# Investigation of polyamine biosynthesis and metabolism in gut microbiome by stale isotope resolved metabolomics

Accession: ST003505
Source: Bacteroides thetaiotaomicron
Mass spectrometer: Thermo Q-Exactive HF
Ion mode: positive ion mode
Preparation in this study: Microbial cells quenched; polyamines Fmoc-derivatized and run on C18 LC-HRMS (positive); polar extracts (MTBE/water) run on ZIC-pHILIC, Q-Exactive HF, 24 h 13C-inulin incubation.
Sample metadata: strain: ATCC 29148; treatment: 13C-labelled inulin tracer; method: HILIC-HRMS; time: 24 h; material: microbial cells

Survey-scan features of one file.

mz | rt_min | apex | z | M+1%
86.0605 | 14.49 | 9.2e5 | - | -
85.0765 | 14.50 | 2.9e6 | - | -
114.0915 | 14.50 | 7.8e5 | - | -
229.1477 | 14.50 | 2.6e5 | - | -
159.1127 | 14.51 | 2.3e5 | - | -
265.1867 | 14.54 | 3.2e6 | - | -
155.0789 | 14.54 | 1.1e6 | - | -
133.0914 | 14.54 | 5.9e5 | - | -
135.1013 | 14.54 | 4.2e5 | - | -
133.0113 | 14.54 | 2.4e5 | - | -
116.0659 | 14.54 | 2.2e5 | - | -
70.0657 | 14.55 | 1.2e6 | 1 | 7
133.1035 | 14.55 | 5.9e5 | - | -
143.0815 | 14.56 | 2.7e5 | - | -
318.2132 | 14.56 | 2.5e5 | - | -
373.2441 | 14.57 | 1.5e6 | 1 | 19
344.1845 | 14.57 | 9.7e5 | 1 | 15
133.0923 | 14.57 | 8.3e5 | - | -
134.0943 | 14.57 | 7.5e5 | 1 | 7
116.0668 | 14.57 | 2.6e5 | - | -
177.0869 | 14.57 | 2.3e5 | - | -
116.0756 | 14.57 | 2.3e5 | - | -
134.1030 | 14.57 | 2.2e5 | - | -
187.1259 | 14.57 | 2.3e6 | 2 | 18
163.1076 | 14.57 | 5.5e5 | - | -
116.0900 | 14.57 | 5.3e5 | - | -
101.0713 | 14.57 | 5.1e5 | - | -
144.0655 | 14.57 | 2.9e5 | - | -
266.1903 | 14.58 | 3.3e5 | - | -
133.1842 | 14.59 | 4.5e5 | - | -
86.0605 | 14.60 | 1.5e6 | - | -
104.0709 | 14.61 | 1.4e6 | - | -
103.0869 | 14.61 | 1.2e6 | - | -
169.0970 | 14.61 | 5.0e5 | 1 | 11
133.1032 | 14.63 | 4.5e5 | - | -
112.0871 | 14.65 | 8.5e5 | - | -
86.0605 | 14.66 | 1.5e6 | - | -
131.0815 | 14.66 | 5.5e5 | - | -
85.0765 | 14.67 | 2.4e6 | - | -
103.0872 | 14.68 | 9.6e5 | 1 | 8
243.1338 | 14.69 | 7.5e5 | - | -
133.1031 | 14.69 | 3.7e5 | - | -
103.0869 | 14.69 | 1.2e6 | - | -
86.0605 | 14.71 | 1.5e6 | - | -
109.0763 | 14.72 | 1.0e6 | 1 | 8
103.0869 | 14.75 | 1.1e6 | - | -
86.0605 | 14.75 | 1.4e6 | 1 | 6
133.0913 | 14.75 | 3.8e5 | - | -
133.0923 | 14.75 | 3.6e5 | - | -
135.1015 | 14.76 | 2.4e5 | - | -
246.1811 | 14.78 | 2.6e5 | - | -
109.0763 | 14.79 | 1.1e6 | - | -
257.1800 | 14.79 | 2.6e5 | - | -
139.0865 | 14.80 | 5.6e5 | - | -
289.1519 | 14.80 | 2.3e5 | - | -
133.1046 | 14.83 | 2.5e5 | - | -
101.0794 | 14.85 | 6.0e5 | - | -
256.1764 | 14.86 | 2.0e6 | - | -
104.0709 | 14.86 | 1.7e6 | - | -
288.1485 | 14.86 | 1.6e6 | - | -
86.0605 | 14.86 | 1.0e6 | - | -
279.1451 | 14.86 | 6.8e5 | - | -
171.1491 | 14.86 | 6.4e5 | - | -
210.1235 | 14.86 | 2.7e5 | - | -
114.0915 | 14.87 | 8.7e5 | - | -
104.1073 | 14.88 | 5.5e5 | - | -
254.3916 | 14.93 | 2.4e5 | - | -
254.1485 | 14.94 | 4.6e5 | - | -
70.0659 | 14.94 | 2.8e5 | - | -
256.1668 | 14.95 | 6.2e5 | - | -
113.0905 | 14.95 | 5.3e5 | - | -
131.0815 | 14.99 | 5.1e5 | - | -
266.1784 | 14.99 | 9.0e5 | - | -
350.2232 | 15.00 | 5.5e5 | - | -
117.1024 | 15.00 | 2.4e5 | - | -
222.1123 | 15.00 | 3.2e5 | - | -
63.5395 | 15.00 | 2.8e5 | - | -
255.1579 | 15.01 | 1.0e6 | - | -
252.1339 | 15.01 | 4.0e5 | - | -
273.1442 | 15.01 | 2.7e5 | - | -
243.1449 | 15.04 | 1.0e6 | 1 | 13
130.1590 | 15.04 | 6.2e5 | - | -
254.1449 | 15.04 | 5.9e5 | - | -
161.1284 | 15.05 | 1.2e6 | - | -
266.6799 | 15.05 | 2.7e5 | - | -
254.1809 | 15.05 | 2.6e5 | - | -
114.0552 | 15.06 | 1.7e6 | - | -
216.1341 | 15.07 | 2.2e6 | - | -
104.0709 | 15.07 | 1.8e6 | - | -
95.0608 | 15.07 | 8.7e5 | - | -
195.1127 | 15.07 | 2.8e5 | - | -
188.1392 | 15.07 | 2.6e5 | - | -
74.0970 | 15.09 | 4.5e5 | - | -
104.0709 | 15.10 | 1.9e6 | - | -
133.5842 | 15.10 | 4.7e5 | - | -
217.1375 | 15.11 | 2.3e5 | - | -
104.0709 | 15.14 | 1.8e6 | - | -
115.0868 | 15.16 | 1.6e6 | - | -
95.0608 | 15.16 | 7.9e5 | - | -
319.1610 | 15.18 | 3.2e5 | - | -
350.7250 | 15.19 | 2.2e5 | - | -
333.1652 | 15.21 | 3.4e5 | - | -
260.1966 | 15.22 | 3.5e5 | 1 | 17
115.0868 | 15.25 | 1.5e6 | - | -
114.0552 | 15.25 | 9.2e5 | - | -
114.0916 | 15.27 | 8.0e5 | - | -
114.0552 | 15.29 | 8.3e5 | - | -
133.5842 | 15.29 | 1.6e6 | - | -
267.1644 | 15.29 | 3.5e5 | 1 | 10
115.0868 | 15.33 | 1.3e6 | - | -
284.1965 | 15.35 | 3.0e5 | - | -
266.1609 | 15.36 | 2.7e6 | - | -
229.1182 | 15.36 | 1.6e6 | - | -
146.1287 | 15.36 | 4.4e5 | - | -
309.1652 | 15.36 | 2.9e5 | - | -
114.0551 | 15.43 | 5.9e5 | - | -
259.1286 | 15.44 | 6.2e5 | - | -
114.0918 | 15.44 | 7.5e5 | - | -
130.1590 | 15.44 | 5.2e5 | - | -
246.1811 | 15.44 | 5.0e5 | 1 | 13
303.1548 | 15.44 | 2.7e5 | - | -
215.0161 | 15.44 | 2.4e5 | - | -
203.1502 | 15.47 | 2.3e5 | - | -
115.0868 | 15.47 | 1.1e6 | - | -
104.0709 | 15.48 | 2.3e6 | - | -
199.1076 | 15.49 | 2.6e6 | 1 | 11
84.0813 | 15.50 | 4.4e5 | - | -
247.1398 | 15.50 | 3.5e5 | - | -
130.0863 | 15.50 | 3.4e5 | - | -
116.0708 | 15.52 | 2.6e6 | - | -
74.0970 | 15.52 | 4.1e5 | 1 | 6
115.0868 | 15.53 | 8.8e5 | - | -
84.0813 | 15.54 | 8.5e5 | - | -
130.0863 | 15.56 | 1.1e6 | - | -
128.0706 | 15.56 | 7.8e5 | - | -
144.0807 | 15.59 | 2.4e5 | - | -
175.1189 | 15.59 | 3.6e5 | - | -
130.0863 | 15.60 | 2.4e6 | - | -
114.0915 | 15.60 | 7.0e5 | - | -
99.0920 | 15.61 | 3.5e5 | - | -
112.0872 | 15.61 | 2.4e6 | - | -
102.0919 | 15.63 | 1.3e6 | - | -
114.0552 | 15.65 | 5.0e5 | - | -
111.0919 | 15.69 | 3.3e5 | - | -
207.6265 | 15.70 | 5.4e5 | - | -
147.1055 | 15.74 | 6.2e5 | - | -
147.1023 | 15.74 | 3.9e5 | - | -
144.0808 | 15.76 | 2.3e5 | - | -
59.0611 | 15.77 | 2.9e6 | - | -
104.0709 | 15.77 | 1.6e6 | - | -
101.0794 | 15.77 | 5.7e5 | - | -
147.0126 | 15.77 | 2.7e5 | - | -
84.0782 | 15.79 | 3.3e5 | - | -
104.0709 | 15.80 | 1.5e6 | - | -
147.1070 | 15.80 | 1.2e6 | - | -
224.1279 | 15.80 | 7.3e5 | - | -
133.0971 | 15.81 | 1.8e6 | - | -
169.0946 | 15.81 | 1.6e6 | - | -
117.1024 | 15.81 | 1.1e6 | - | -
147.1195 | 15.81 | 9.0e5 | - | -
315.2000 | 15.81 | 5.0e5 | - | -
275.2075 | 15.81 | 3.6e5 | - | -
289.1391 | 15.81 | 2.5e5 | - | -
146.9887 | 15.81 | 2.5e5 | - | -
149.1198 | 15.81 | 2.3e5 | - | -
114.0552 | 15.82 | 6.9e5 | - | -
128.0738 | 15.82 | 4.9e5 | - | -
147.2132 | 15.82 | 4.7e5 | - | -
294.2217 | 15.82 | 4.5e5 | - | -
147.0104 | 15.82 | 4.2e5 | - | -
173.1284 | 15.82 | 2.6e5 | - | -
59.0611 | 15.83 | 3.2e6 | - | -
147.1056 | 15.83 | 9.7e5 | - | -
130.1591 | 15.83 | 6.1e5 | - | -
131.0896 | 15.84 | 1.4e6 | - | -
59.0612 | 15.84 | 2.3e6 | - | -
358.2002 | 15.85 | 2.0e6 | 1 | 17
129.1023 | 15.85 | 1.2e6 | - | -
148.1102 | 15.85 | 1.1e6 | - | -
133.0972 | 15.86 | 1.5e6 | - | -
85.0653 | 15.87 | 7.9e5 | - | -
191.1026 | 15.87 | 3.3e5 | - | -
147.6305 | 15.88 | 2.3e5 | - | -
293.2180 | 15.88 | 2.9e6 | - | -
143.0815 | 15.88 | 8.5e5 | 1 | 13
103.1314 | 15.88 | 3.7e5 | - | -
145.0971 | 15.88 | 2.6e5 | - | -
115.0868 | 15.89 | 8.9e5 | - | -
82.0657 | 15.89 | 5.5e5 | - | -
131.0815 | 15.89 | 5.4e5 | - | -
147.2153 | 15.91 | 5.5e5 | - | -
117.1024 | 15.92 | 1.1e6 | 1 | 9
147.0103 | 15.93 | 4.7e5 | - | -
147.0996 | 15.93 | 2.7e5 | - | -
147.1069 | 15.95 | 1.0e6 | - | -
128.0653 | 15.95 | 2.7e5 | - | -
146.5974 | 15.95 | 2.6e5 | - | -
129.0740 | 15.96 | 2.1e6 | - | -
104.0709 | 15.96 | 1.4e6 | - | -
160.0604 | 15.96 | 4.0e5 | - | -
129.1023 | 15.98 | 1.1e6 | - | -
147.1197 | 15.98 | 7.6e5 | - | -
100.0954 | 15.99 | 4.2e5 | - | -
132.1132 | 15.99 | 2.4e5 | - | -
129.0744 | 16.00 | 1.9e6 | 1 | 5
133.0972 | 16.01 | 1.6e6 | - | -
104.0709 | 16.01 | 1.6e6 | - | -
117.1025 | 16.01 | 8.9e5 | - | -
103.0950 | 16.01 | 6.4e5 | - | -
101.0794 | 16.01 | 6.1e5 | - | -
259.1707 | 16.01 | 5.3e5 | - | -
144.0655 | 16.02 | 4.7e5 | - | -
74.0970 | 16.02 | 4.2e5 | - | -
111.0919 | 16.02 | 3.2e5 | - | -
146.9886 | 16.02 | 2.8e5 | - | -
85.0847 | 16.03 | 2.8e6 | - | -
116.0708 | 16.03 | 7.8e5 | - | -
255.0973 | 16.04 | 1.6e6 | - | -
123.0555 | 16.04 | 3.6e5 | - | -
104.0709 | 16.04 | 1.4e6 | - | -
84.0783 | 16.04 | 3.1e5 | - | -
104.0709 | 16.06 | 1.5e6 | - | -
125.0710 | 16.06 | 2.9e5 | - | -
147.2140 | 16.07 | 3.8e5 | - | -
114.0916 | 16.11 | 7.0e5 | 1 | 7
113.1076 | 16.13 | 3.7e5 | - | -
133.0971 | 16.14 | 1.7e6 | - | -
304.1765 | 16.15 | 1.3e6 | - | -
319.1498 | 16.15 | 6.7e5 | - | -
147.1196 | 16.15 | 4.1e5 | - | -
257.1529 | 16.15 | 4.0e5 | - | -
129.0740 | 16.16 | 1.3e6 | - | -
95.0608 | 16.16 | 6.2e5 | - | -
229.1425 | 16.16 | 3.1e5 | - | -
85.0846 | 16.17 | 1.6e6 | - | -
252.1629 | 16.19 | 3.4e5 | - | -
104.0709 | 16.20 | 1.6e6 | - | -
191.0766 | 16.20 | 2.5e5 | - | -
256.1007 | 16.20 | 2.3e5 | - | -
147.1198 | 16.21 | 3.2e5 | - | -
112.0872 | 16.23 | 8.1e5 | - | -
147.1071 | 16.23 | 3.0e5 | - | -
285.1667 | 16.23 | 1.7e6 | 1 | 12
116.0708 | 16.23 | 8.2e5 | - | -
114.0916 | 16.23 | 7.4e5 | - | -
99.0921 | 16.25 | 1.8e6 | - | -
116.0708 | 16.29 | 7.6e5 | - | -
112.0871 | 16.29 | 6.4e5 | - | -
104.0709 | 16.30 | 1.6e6 | - | -
99.0921 | 16.30 | 1.3e6 | - | -
133.0972 | 16.33 | 2.0e6 | - | -
112.0872 | 16.33 | 6.8e5 | - | -
101.0799 | 16.34 | 4.5e5 | - | -
147.1091 | 16.34 | 3.6e5 | - | -
144.0808 | 16.34 | 2.4e5 | 1 | 11
133.0972 | 16.34 | 1.8e6 | - | -
85.0846 | 16.34 | 5.0e5 | - | -
74.0970 | 16.37 | 3.9e5 | - | -
102.0917 | 16.38 | 1.7e6 | - | -
152.1106 | 16.38 | 2.4e5 | - | -
102.0917 | 16.40 | 1.6e6 | - | -
95.0608 | 16.40 | 1.1e6 | 1 | 7
303.2136 | 16.40 | 4.7e5 | - | -
130.0975 | 16.40 | 3.1e5 | - | -
115.0868 | 16.42 | 3.5e5 | - | -
95.0608 | 16.42 | 1.1e6 | - | -
259.1594 | 16.43 | 3.8e5 | - | -
102.0917 | 16.44 | 1.3e6 | - | -
116.0712 | 16.46 | 6.6e5 | - | -
74.0970 | 16.46 | 3.9e5 | - | -
127.0979 | 16.48 | 2.6e5 | - | -
99.0920 | 16.49 | 5.8e5 | - | -
102.0917 | 16.49 | 9.9e5 | - | -
59.0611 | 16.53 | 2.9e6 | - | -
130.0975 | 16.53 | 6.2e5 | - | -
74.0970 | 16.54 | 3.8e5 | - | -
95.0608 | 16.55 | 8.2e5 | - | -
99.0921 | 16.57 | 4.4e5 | - | -
133.0972 | 16.57 | 1.4e6 | - | -
130.0975 | 16.57 | 7.7e5 | - | -
176.1160 | 16.58 | 2.7e5 | - | -
176.1222 | 16.59 | 1.1e6 | - | -
128.0707 | 16.60 | 2.3e6 | - | -
102.0917 | 16.61 | 6.5e5 | - | -
84.0814 | 16.62 | 2.5e6 | - | -
114.0919 | 16.63 | 6.7e5 | - | -
127.0979 | 16.63 | 4.6e5 | - | -
112.0872 | 16.63 | 5.2e5 | - | -
86.0605 | 16.63 | 2.4e5 | - | -
59.0611 | 16.65 | 3.2e6 | - | -
74.0970 | 16.66 | 4.1e5 | 1 | 7
111.0919 | 16.66 | 3.2e5 | - | -
130.0976 | 16.66 | 8.1e5 | - | -
102.0920 | 16.66 | 5.6e5 | - | -
113.1076 | 16.66 | 3.2e5 | - | -
112.0872 | 16.67 | 4.5e5 | - | -
130.0863 | 16.69 | 8.6e5 | - | -
112.0872 | 16.69 | 4.9e5 | - | -
130.0975 | 16.70 | 6.6e5 | - | -
95.0608 | 16.72 | 4.4e5 | - | -
84.0813 | 16.73 | 2.2e6 | - | -
112.0872 | 16.74 | 4.9e5 | - | -
74.0970 | 16.74 | 4.1e5 | - | -
147.5872 | 16.74 | 7.4e5 | - | -
294.1670 | 16.74 | 4.0e5 | - | -
60.0451 | 16.75 | 2.3e5 | - | -
99.0921 | 16.77 | 2.8e5 | - | -
114.0916 | 16.77 | 7.2e5 | - | -
111.0919 | 16.77 | 3.4e5 | - | -
102.0917 | 16.79 | 4.7e5 | - | -
114.0916 | 16.81 | 7.1e5 | - | -
128.0707 | 16.85 | 1.2e6 | - | -
74.0970 | 16.85 | 4.2e5 | - | -
130.0863 | 16.85 | 7.3e5 | - | -
59.0611 | 16.87 | 3.1e6 | - | -
112.0872 | 16.87 | 3.6e5 | - | -
127.0979 | 16.88 | 2.5e5 | - | -
59.0611 | 16.89 | 3.2e6 | - | -
84.0813 | 16.89 | 1.3e6 | - | -
84.0813 | 16.91 | 1.3e6 | - | -
133.0972 | 16.92 | 1.3e6 | - | -
74.0971 | 16.92 | 4.0e5 | - | -
130.0975 | 16.92 | 3.4e5 | - | -
116.0708 | 16.92 | 6.2e5 | - | -
130.0863 | 16.93 | 5.9e5 | - | -
59.0611 | 16.98 | 3.1e6 | - | -
128.0709 | 16.98 | 8.1e5 | - | -
84.0813 | 17.00 | 1.1e6 | - | -
74.0970 | 17.01 | 4.3e5 | - | -
59.0612 | 17.02 | 2.6e6 | - | -
84.0813 | 17.05 | 9.6e5 | - | -
189.1345 | 17.05 | 5.8e5 | - | -
114.0915 | 17.06 | 6.6e5 | - | -
214.1410 | 17.06 | 2.3e5 | - | -
147.1127 | 17.09 | 2.7e6 | - | -
84.0813 | 17.09 | 9.0e5 | - | -
116.0708 | 17.09 | 5.2e5 | - | -
59.0611 | 17.10 | 2.8e6 | - | -
128.0707 | 17.12 | 6.9e5 | - | -
114.0916 | 17.12 | 6.9e5 | - | -
116.0708 | 17.14 | 5.5e5 | - | -
59.0611 | 17.14 | 2.9e6 | - | -
111.0919 | 17.14 | 3.5e5 | - | -
84.0813 | 17.15 | 8.7e5 | - | -
128.0707 | 17.15 | 6.6e5 | - | -
113.1076 | 17.15 | 3.9e5 | - | -
215.1269 | 17.16 | 7.2e5 | 1 | 5
200.1141 | 17.16 | 4.5e5 | - | -
74.0970 | 17.16 | 4.0e5 | 1 | 8
271.1511 | 17.19 | 2.7e6 | - | -
128.0707 | 17.19 | 6.1e5 | - | -
214.1199 | 17.19 | 2.8e5 | - | -
101.0799 | 17.20 | 4.0e5 | 1 | 7
214.1417 | 17.21 | 2.8e5 | - | -
84.0813 | 17.22 | 7.4e5 | - | -
74.0970 | 17.22 | 3.9e5 | - | -
86.0605 | 17.23 | 2.2e5 | - | -
128.0707 | 17.24 | 5.8e5 | - | -
272.1547 | 17.24 | 3.0e5 | - | -
74.0970 | 17.25 | 4.4e5 | - | -
113.1076 | 17.27 | 3.7e5 | - | -
101.0795 | 17.27 | 4.7e5 | - | -
84.0813 | 17.27 | 6.9e5 | - | -
214.1200 | 17.28 | 2.5e5 | - | -
115.0868 | 17.29 | 2.2e5 | - | -
133.0972 | 17.31 | 1.1e6 | - | -
128.0707 | 17.31 | 5.3e5 | - | -
111.0919 | 17.31 | 3.7e5 | - | -
60.0451 | 17.31 | 2.3e5 | - | -
74.0970 | 17.33 | 4.2e5 | - | -
113.1076 | 17.33 | 3.6e5 | - | -
320.1714 | 17.35 | 9.5e5 | - | -
114.0916 | 17.35 | 7.4e5 | - | -
89.0795 | 17.35 | 3.3e5 | - | -
59.0611 | 17.36 | 3.1e6 | - | -
84.0813 | 17.36 | 6.6e5 | - | -
128.0707 | 17.38 | 4.5e5 | - | -
84.0813 | 17.38 | 5.9e5 | - | -
74.0970 | 17.39 | 4.1e5 | 1 | 8
84.0813 | 17.40 | 5.8e5 | - | -
133.0972 | 17.41 | 1.1e6 | - | -
84.0813 | 17.43 | 5.4e5 | - | -
59.0611 | 17.43 | 2.7e6 | - | -
114.0916 | 17.43 | 7.1e5 | - | -
113.1076 | 17.43 | 3.7e5 | - | -
59.0611 | 17.44 | 2.9e6 | - | -
74.0970 | 17.44 | 4.1e5 | - | -
147.1127 | 17.45 | 1.9e6 | - | -
74.0970 | 17.46 | 4.0e5 | - | -
59.0611 | 17.46 | 3.1e6 | - | -
86.0605 | 17.46 | 2.3e5 | - | -
59.0611 | 17.50 | 3.1e6 | - | -
116.0708 | 17.50 | 5.2e5 | - | -
128.0706 | 17.50 | 4.6e5 | - | -
74.0970 | 17.50 | 4.1e5 | - | -
113.1075 | 17.50 | 3.7e5 | - | -
133.0972 | 17.50 | 1.1e6 | - | -
131.0815 | 17.50 | 3.1e5 | - | -
202.1297 | 17.52 | 2.6e5 | 1 | 11
116.0708 | 17.53 | 5.3e5 | - | -
